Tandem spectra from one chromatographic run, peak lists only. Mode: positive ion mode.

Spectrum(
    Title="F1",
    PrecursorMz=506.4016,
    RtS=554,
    msms=[(506.3944, 100), (503.3641, 16), (436.8092, 14), (420.1378, 17), (373.2170, 17), (287.0104, 14), (265.0398, 14), (231.1324, 25), (229.1216, 23), (225.1181, 14), (203.1373, 19), (195.1425, 20), (192.0498, 16), (191.0452, 15), (176.9863, 16), (160.0867, 21), (159.0497, 16), (147.0130, 17), (133.1061, 17), (132.1021, 18), (114.0904, 23), (104.1056, 30)]
)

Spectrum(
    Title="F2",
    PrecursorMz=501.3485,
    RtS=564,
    msms=[(501.3478, 100), (499.3595, 25), (460.2429, 22), (459.2346, 65), (445.2624, 17), (444.0092, 18), (441.2271, 21), (418.1113, 22), (387.0091, 15), (366.0783, 16), (365.1281, 15), (339.2942, 24), (332.9071, 17), (284.0614, 17), (261.1457, 16), (246.1605, 16), (195.0073, 23), (158.9695, 15), (139.0048, 15), (135.0847, 16), (134.0922, 16), (115.1288, 17)]
)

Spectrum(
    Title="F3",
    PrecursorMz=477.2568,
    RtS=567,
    msms=[(433.1813, 11), (419.2681, 11), (365.1966, 16), (359.2455, 10), (339.2862, 42), (337.2076, 11), (308.2914, 11), (288.1362, 10), (252.0316, 12), (240.0975, 15), (210.9693, 11), (205.1198, 12), (179.1061, 10), (176.9900, 17), (166.0929, 27), (165.0906, 100), (155.0071, 11), (145.0976, 13), (135.1137, 13), (121.0987, 18), (95.0866, 13), (45.9938, 10)]
)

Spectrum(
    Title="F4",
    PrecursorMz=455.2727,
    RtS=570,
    msms=[(349.1531, 5), (345.1754, 4), (313.2688, 8), (294.1738, 6), (285.1448, 7), (229.0439, 13), (219.1634, 4), (205.1124, 4), (199.1425, 5), (180.1019, 6), (173.0210, 10), (163.1466, 8), (156.8789, 5), (156.0140, 10), (155.0092, 100), (151.1071, 6), (132.8945, 4), (124.0461, 4), (120.0866, 5), (100.8671, 5), (98.9849, 36), (91.0555, 4)]
)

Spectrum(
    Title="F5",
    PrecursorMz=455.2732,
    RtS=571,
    msms=[(423.2240, 4), (388.2069, 6), (345.1866, 5), (313.2689, 4), (311.1129, 4), (237.1016, 5), (229.0445, 8), (221.1867, 4), (205.1863, 7), (187.1518, 8), (173.0177, 17), (161.1316, 9), (156.0147, 7), (155.0093, 100), (154.9478, 4), (147.1120, 8), (133.0996, 7), (131.9749, 4), (121.1008, 7), (120.0770, 4), (98.9841, 25), (98.8767, 4)]
)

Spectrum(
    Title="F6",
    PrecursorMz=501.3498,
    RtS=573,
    msms=[(501.3487, 100), (499.3696, 13), (498.5698, 7), (469.3492, 7), (454.2879, 6), (387.1968, 8), (382.6652, 6), (361.2831, 8), (337.2735, 8), (327.1842, 6), (285.2419, 6), (240.1844, 6), (225.0991, 7), (224.0856, 7), (205.1293, 6), (176.9863, 6), (173.1287, 7), (165.0898, 8), (160.1068, 6), (145.0123, 6), (121.0862, 7), (111.0473, 6)]
)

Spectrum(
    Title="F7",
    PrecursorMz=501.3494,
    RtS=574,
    msms=[(501.3503, 100), (499.3754, 16), (499.2894, 9), (449.1559, 8), (413.2362, 11), (397.1877, 8), (395.2134, 11), (383.3890, 8), (351.3329, 8), (313.2806, 8), (311.1094, 8), (229.1924, 8), (224.9869, 8), (224.2332, 9), (213.0911, 8), (198.9749, 11), (195.0085, 8), (183.1181, 9), (139.0525, 9), (130.0569, 8), (89.0215, 8), (85.0808, 8)]
)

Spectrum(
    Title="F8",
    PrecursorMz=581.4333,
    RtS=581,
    msms=[(581.4343, 100), (562.3281, 12), (449.1934, 13), (392.2241, 13), (361.3176, 14), (355.2188, 12), (348.6632, 13), (343.1437, 13), (334.1673, 12), (311.2179, 44), (303.2191, 12), (297.1226, 13), (239.9538, 13), (225.9302, 16), (225.1033, 11), (201.0589, 13), (164.9240, 13), (151.1219, 11), (125.0910, 11), (115.0778, 12), (109.1038, 11), (105.0703, 14)]
)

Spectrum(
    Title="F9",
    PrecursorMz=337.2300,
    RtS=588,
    msms=[(337.2296, 10), (323.2690, 10), (316.9070, 8), (310.3246, 9), (301.2238, 9), (270.2990, 9), (269.3034, 18), (268.2965, 100), (268.2440, 9), (254.2800, 9), (247.2189, 10), (224.1544, 9), (216.1516, 17), (195.0362, 9), (177.9794, 9), (177.1265, 8), (164.1615, 10), (161.1271, 8), (159.1206, 8), (147.1254, 8), (119.0959, 8), (95.0871, 8)]
)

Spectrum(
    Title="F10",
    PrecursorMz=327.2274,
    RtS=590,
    msms=[(327.2278, 100), (325.2091, 15), (310.3143, 9), (268.0589, 8), (253.1868, 8), (241.0790, 10), (235.1379, 8), (216.1752, 9), (211.0997, 8), (203.0764, 8), (197.0571, 9), (159.1206, 9), (149.1516, 8), (140.1093, 8), (139.1089, 8), (139.0198, 12), (137.1373, 9), (137.0954, 8), (121.0099, 8), (119.0868, 9), (103.0771, 8), (84.0136, 8)]
)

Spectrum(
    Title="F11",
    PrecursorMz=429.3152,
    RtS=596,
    msms=[(429.3118, 100), (370.3467, 10), (337.2731, 12), (317.2032, 13), (294.3306, 9), (253.2227, 9), (253.1927, 9), (236.1586, 9), (236.0652, 8), (215.1782, 11), (213.1608, 8), (203.1698, 10), (192.1848, 8), (173.1649, 8), (165.0939, 13), (158.0712, 8), (151.0741, 12), (149.0958, 40), (121.1010, 8), (115.0361, 16), (107.0819, 12), (105.0662, 16)]
)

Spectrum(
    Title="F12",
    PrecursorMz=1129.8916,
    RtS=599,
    msms=[(699.5667, 2), (361.2975, 4), (360.2949, 26), (359.2924, 100), (342.2845, 5), (341.2812, 15), (323.2700, 6), (277.2137, 2), (263.1973, 4), (249.1827, 4), (245.2246, 3), (237.1825, 3), (223.1683, 3), (209.1510, 3), (195.1365, 4), (177.1628, 3), (169.1214, 3), (163.1468, 3), (151.1470, 2), (149.1314, 5), (135.1169, 2)]
)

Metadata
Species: Homo sapiens
Mass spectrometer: maXis
Study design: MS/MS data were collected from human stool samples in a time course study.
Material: stool
Method: maXis instrument, MS/MS
Project: Human Stool Study from Human Stool
Keywords: Human, Time Course, Stool
Repository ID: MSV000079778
